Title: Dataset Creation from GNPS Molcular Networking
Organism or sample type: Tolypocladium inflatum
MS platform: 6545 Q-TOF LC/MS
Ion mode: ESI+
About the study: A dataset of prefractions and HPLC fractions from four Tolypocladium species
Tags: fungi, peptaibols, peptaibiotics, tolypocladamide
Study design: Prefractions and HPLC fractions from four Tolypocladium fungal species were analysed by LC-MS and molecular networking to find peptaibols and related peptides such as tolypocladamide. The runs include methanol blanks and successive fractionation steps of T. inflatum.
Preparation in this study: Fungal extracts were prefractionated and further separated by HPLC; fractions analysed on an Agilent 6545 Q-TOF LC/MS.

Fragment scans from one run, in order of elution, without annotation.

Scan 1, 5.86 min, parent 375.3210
270.242 [100] 271.246 [24] 135.076 [12] 332.190 [10] 222.976 [10] 267.204 [9] 241.076 [8] 147.115 [8] 277.196 [7] 317.128 [7] 357.200 [7] 189.129 [6] 359.220 [6] 267.137 [6] 311.198 [6] 279.177 [5]

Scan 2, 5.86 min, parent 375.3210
270.241 [100] 271.245 [55] 57.070 [40] 149.137 [26] 226.215 [26] 77.020 [25] 83.086 [24] 286.224 [18] 262.069 [16] 129.921 [16] 257.153 [13] 286.047 [12] 225.123 [10] 117.071 [8] 272.247 [8] 109.100 [7] 224.122 [7] 105.068 [5]

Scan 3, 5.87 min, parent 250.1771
234.936 [100] 58.064 [84] 238.095 [68] 161.907 [55] 223.147 [53] 117.069 [49] 121.099 [48] 133.100 [41] 197.130 [40] 165.127 [40] 171.857 [36] 208.918 [36] 185.131 [31] 182.950 [30] 153.076 [28] 229.988 [6]

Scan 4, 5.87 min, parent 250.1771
181.065 [100] 91.053 [99] 167.084 [68] 142.905 [60] 75.024 [49] 166.072 [47] 235.112 [14]

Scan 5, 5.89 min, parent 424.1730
424.173 [100] 281.116 [18] 179.055 [16] 226.080 [16] 321.132 [13] 107.084 [12] 185.080 [11] 300.129 [11] 256.093 [10] 64.977 [10] 337.312 [9] 273.098 [9] 282.121 [8] 409.255 [7] 282.094 [7] 407.067 [6] 346.215 [6] 393.164 [5] 365.155 [5] 115.966 [5] 392.306 [5]

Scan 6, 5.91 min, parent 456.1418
456.145 [100] 89.058 [52] 270.053 [40] 59.050 [34] 71.085 [28] 376.140 [23] 255.135 [22] 389.173 [22] 391.188 [21] 303.157 [20] 354.202 [19] 374.309 [14] 326.115 [13] 119.085 [11] 367.149 [6] 245.193 [6] 376.166 [4] 383.243 [4]

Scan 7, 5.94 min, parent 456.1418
456.144 [100] 89.059 [18] 399.209 [14] 275.091 [14] 356.315 [11] 426.125 [9] 378.793 [5] 427.105 [5] 395.164 [5] 187.056 [4] 243.108 [4] 309.918 [4] 332.111 [4] 286.989 [3] 416.209 [3] 438.201 [1]

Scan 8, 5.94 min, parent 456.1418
59.051 [100] 296.169 [100] 130.079 [67] 178.890 [64] 70.065 [63] 137.080 [61] 55.933 [58] 270.247 [28] 285.103 [19]

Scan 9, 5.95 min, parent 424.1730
424.174 [100] 57.070 [17] 260.091 [15] 182.943 [14] 323.157 [11] 89.059 [10] 69.069 [9] 144.978 [9] 419.171 [7] 275.103 [6] 368.116 [6] 303.210 [5] 248.086 [5] 365.157 [5] 270.074 [4] 165.130 [3] 83.046 [3] 301.178 [2] 364.064 [2] 367.128 [2] 150.100 [2] 350.770 [1]

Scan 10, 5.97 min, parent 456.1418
456.144 [100] 326.181 [10] 337.275 [9] 269.151 [8] 341.204 [7] 64.977 [7] 448.238 [6] 159.078 [5] 339.289 [5] 438.135 [4] 89.060 [4] 441.181 [3] 327.096 [3] 424.169 [3] 323.142 [2] 288.121 [2] 405.279 [2]

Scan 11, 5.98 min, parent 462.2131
382.257 [100] 364.246 [51] 302.244 [39] 320.243 [34] 277.216 [33] 107.087 [33] 366.225 [33] 303.250 [23] 321.260 [21] 365.246 [20] 346.211 [19] 446.183 [18] 168.014 [15] 385.165 [15] 219.122 [14] 151.077 [12] 172.860 [12] 385.141 [10] 383.258 [7] 416.185 [7] 395.833 [7] 285.220 [6] 347.238 [5] 302.367 [4] 241.216 [4]

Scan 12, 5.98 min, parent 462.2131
189.044 [100] 157.100 [98] 167.084 [87] 56.965 [60] 287.129 [53] 79.004 [52] 116.068 [42] 250.213 [40] 119.085 [40] 221.153 [33] 268.101 [28] 138.114 [28] 137.083 [21] 249.198 [20] 167.110 [5]

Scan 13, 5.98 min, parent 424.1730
424.175 [100] 133.102 [50] 64.977 [38] 339.144 [27] 281.116 [26] 261.093 [24] 261.026 [22] 113.095 [21] 274.893 [20] 221.064 [18] 331.189 [18] 189.053 [16] 165.126 [12] 408.266 [12] 111.117 [8] 407.170 [7] 275.107 [7] 337.140 [5]

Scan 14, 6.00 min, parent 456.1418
101.040 [100] 277.840 [86] 155.082 [48] 141.053 [40] 73.027 [32]

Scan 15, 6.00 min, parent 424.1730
424.175 [100] 274.105 [41] 386.112 [24] 144.076 [18] 351.128 [17] 255.135 [17] 259.081 [17] 407.087 [17] 261.110 [15] 384.187 [14] 111.082 [14] 397.304 [11] 120.042 [10] 394.156 [9] 135.077 [8] 317.738 [7] 324.080 [7] 389.171 [6] 324.136 [4] 378.781 [4] 385.109 [3] 286.072 [3] 383.133 [3] 381.245 [2]

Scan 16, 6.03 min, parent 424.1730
424.174 [100] 274.104 [13] 259.081 [10] 221.065 [7] 152.028 [7] 347.218 [6] 220.067 [5] 120.004 [5] 246.071 [5] 283.114 [4] 177.123 [3] 381.205 [3] 234.074 [3] 346.178 [2] 133.085 [2] 295.099 [2] 365.121 [2] 399.157 [2] 383.168 [1] 256.141 [1] 409.291 [1] 376.153 [1]

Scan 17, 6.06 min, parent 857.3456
440.169 [100] 441.172 [20] 283.018 [14] 311.120 [8] 354.130 [7] 442.175 [6] 221.141 [5] 355.138 [4] 173.019 [4]

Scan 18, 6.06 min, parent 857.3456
354.130 [100] 440.167 [87] 323.108 [56] 169.098 [55] 283.017 [54] 349.119 [53] 164.031 [38] 441.179 [38] 120.966 [36] 85.100 [36] 531.114 [35] 202.050 [33] 93.070 [32] 120.091 [31] 189.090 [30] 351.110 [30] 576.504 [30] 304.219 [28] 231.139 [25] 290.096 [24] 268.103 [24] 780.912 [23] 198.149 [22] 203.054 [22] 458.199 [21] 173.061 [21] 67.053 [20] 368.149 [20] 475.925 [19] 799.275 [18] 177.040 [18] 149.040 [17] 322.118 [17] 275.026 [15] 219.065 [15] 169.070 [15]

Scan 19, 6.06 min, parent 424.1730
424.172 [100] 274.104 [67] 89.059 [32] 394.039 [25] 367.102 [24] 281.114 [23] 392.309 [22] 383.155 [21] 82.945 [19] 395.130 [14] 388.154 [14] 332.099 [13] 385.163 [12] 407.143 [12] 338.307 [11] 342.148 [9] 342.240 [9] 367.170 [8] 271.206 [7] 339.063 [6] 158.959 [5] 397.471 [4]

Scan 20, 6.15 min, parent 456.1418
456.142 [100] 89.059 [11] 354.110 [9] 306.077 [8] 355.111 [6] 175.111 [5] 189.091 [5] 194.990 [5] 389.170 [5] 415.216 [3] 439.226 [2] 195.010 [2] 244.108 [2] 73.027 [2] 326.116 [2] 384.140 [2] 117.054 [2] 159.810 [2] 218.022 [2] 103.037 [2] 299.318 [2] 409.249 [1] 337.088 [1]

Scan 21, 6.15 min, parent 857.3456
440.168 [100] 441.171 [26] 442.169 [15] 283.023 [13] 443.053 [7] 401.217 [7] 264.997 [6] 323.293 [4]

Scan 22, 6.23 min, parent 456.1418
456.146 [100] 133.085 [40] 395.131 [36] 291.162 [26] 355.111 [19] 321.243 [19] 357.115 [17] 344.137 [16] 293.058 [13] 398.765 [8] 410.726 [6] 354.110 [6] 327.196 [6] 414.292 [6] 439.227 [5] 413.279 [3]

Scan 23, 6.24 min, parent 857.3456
440.167 [100] 283.020 [86] 575.506 [18] 441.173 [18] 81.070 [16] 362.835 [12] 705.603 [11] 576.505 [11] 321.109 [10] 293.115 [10] 410.158 [10] 252.040 [9] 841.512 [8] 254.088 [7] 356.148 [6] 338.135 [6] 355.133 [6] 160.079 [5] 311.128 [5] 599.490 [4] 649.947 [4]

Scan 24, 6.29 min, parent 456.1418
456.142 [100] 89.060 [62] 135.100 [42] 400.176 [40] 314.141 [40] 353.110 [25] 321.145 [23] 67.015 [22] 218.026 [19] 225.132 [18] 124.078 [16] 359.216 [16] 241.091 [12] 184.972 [11] 389.170 [10] 440.210 [9] 351.066 [9] 418.130 [8] 413.187 [7] 418.069 [6] 377.159 [2]

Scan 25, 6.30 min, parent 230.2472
62.061 [100] 57.070 [64] 63.056 [52] 230.251 [51] 84.959 [50] 58.065 [47] 139.888 [28] 156.889 [23] 203.105 [22] 157.103 [17] 205.124 [11] 154.894 [11] 121.102 [9] 212.242 [8] 205.159 [5]

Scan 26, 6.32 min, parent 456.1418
325.208 [100] 456.139 [73] 243.138 [40] 339.760 [34] 403.173 [29] 306.043 [26] 235.059 [25] 374.289 [17] 239.066 [16] 403.266 [16] 415.216 [14]

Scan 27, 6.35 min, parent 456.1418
89.060 [100] 173.093 [37] 339.202 [34] 356.121 [26] 456.137 [26] 413.860 [21] 147.051 [19] 271.129 [19] 360.178 [18] 320.225 [17] 354.105 [15] 344.879 [13] 397.121 [10] 370.107 [9] 358.755 [4]

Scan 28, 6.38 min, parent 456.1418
118.918 [100] 288.788 [90] 119.085 [69] 351.011 [56] 72.080 [47] 155.088 [46] 254.861 [23] 134.894 [16] 309.172 [4]

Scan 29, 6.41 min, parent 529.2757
529.278 [100] 385.199 [14] 371.124 [7] 177.112 [7] 386.201 [6] 126.946 [6] 301.214 [5] 404.214 [5] 257.112 [5] 299.161 [4] 467.272 [4] 197.113 [3] 497.258 [3] 302.150 [3] 142.967 [3] 402.199 [2] 397.200 [2] 301.141 [2] 273.144 [2] 417.188 [2] 341.113 [2] 287.121 [2] 327.143 [1] 357.165 [1] 491.120 [1] 425.190 [1] 174.040 [1] 483.154 [1] 511.264 [1] 514.270 [1]

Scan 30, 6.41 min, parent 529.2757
276.272 [100] 529.279 [95] 445.183 [75] 178.059 [73] 485.288 [69] 194.087 [67] 193.079 [62] 411.157 [62] 111.075 [60] 512.266 [51] 199.108 [47] 371.048 [40] 123.077 [40] 467.181 [37] 109.026 [35] 175.038 [33] 151.073 [28] 81.068 [24] 486.353 [23] 413.196 [23] 387.143 [21] 512.297 [20] 176.981 [19] 240.881 [18] 58.960 [16] 457.228 [15] 223.110 [13] 362.755 [12] 369.182 [11] 362.868 [10] 371.155 [8] 511.272 [8] 150.066 [5] 201.096 [5]

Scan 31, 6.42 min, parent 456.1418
89.060 [100] 60.056 [67] 70.064 [42] 73.029 [39] 176.122 [36] 175.119 [34] 116.071 [34] 412.213 [32] 345.131 [24] 441.837 [23] 439.139 [20] 289.161 [19] 70.073 [18] 227.109 [15] 440.115 [14] 201.132 [12] 234.059 [10] 421.315 [9] 397.710 [8]

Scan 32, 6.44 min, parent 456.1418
133.085 [100] 349.179 [74] 90.062 [72] 398.091 [67] 456.145 [62] 126.126 [61] 82.073 [54] 71.069 [50] 404.015 [41] 388.877 [37] 286.128 [33] 149.055 [33] 413.175 [28] 181.036 [25] 97.078 [21] 388.143 [19] 107.011 [15] 415.224 [13] 245.081 [10] 89.059 [9] 415.249 [8] 422.162 [6]

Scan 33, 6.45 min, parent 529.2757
529.281 [100] 487.811 [43] 452.670 [40] 385.201 [33] 372.134 [30] 418.091 [26] 488.103 [24] 271.153 [23] 316.130 [22] 213.916 [20] 424.288 [16] 479.100 [15] 451.215 [15] 449.304 [14] 221.138 [14] 314.120 [12] 484.064 [11] 468.262 [7] 443.236 [5]

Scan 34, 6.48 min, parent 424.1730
424.176 [100] 134.088 [18] 57.070 [16] 241.157 [12] 73.027 [10] 259.086 [10] 130.048 [6] 407.024 [6] 275.105 [5] 309.069 [5] 281.150 [4] 259.204 [3] 280.192 [3] 246.223 [2] 261.093 [2] 260.169 [2]

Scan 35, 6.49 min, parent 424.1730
67.053 [100] 60.081 [42] 253.154 [28] 211.039 [15] 223.150 [5]

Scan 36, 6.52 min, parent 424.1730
424.176 [100] 274.104 [15] 381.171 [8] 409.173 [7] 259.079 [6] 96.088 [6] 293.193 [6] 344.106 [6] 275.106 [5] 260.089 [5] 246.072 [5] 341.171 [4] 409.212 [4] 81.068 [3] 406.166 [3] 283.169 [3] 198.137 [3] 153.053 [3] 136.003 [3] 365.187 [2] 351.166 [2] 281.121 [2] 231.080 [2] 256.140 [2] 395.128 [2] 407.087 [2] 367.162 [1] 229.156 [1] 164.033 [1]

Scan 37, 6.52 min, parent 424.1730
69.069 [100] 94.998 [66] 136.931 [52] 135.028 [46] 233.060 [42] 95.087 [41] 162.963 [36] 246.040 [35] 179.043 [33] 64.026 [31] 281.120 [30] 321.185 [27] 57.070 [26] 277.144 [22] 84.959 [20] 216.071 [18] 225.139 [18] 231.857 [17] 200.119 [16] 230.078 [16] 380.180 [14] 99.043 [10]

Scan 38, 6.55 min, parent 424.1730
84.959 [100] 69.071 [82] 207.125 [49] 351.168 [47] 193.122 [46] 311.110 [44] 165.057 [37] 246.034 [35] 161.095 [32] 225.128 [31] 392.396 [20]

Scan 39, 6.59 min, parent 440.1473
134.035 [100] 98.960 [48] 234.825 [21] 187.809 [14] 155.084 [12]

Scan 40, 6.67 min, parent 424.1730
246.088 [100] 99.065 [79] 84.960 [71] 107.083 [62] 306.051 [62] 71.074 [54] 302.134 [46] 139.074 [32] 157.981 [25] 246.043 [5]
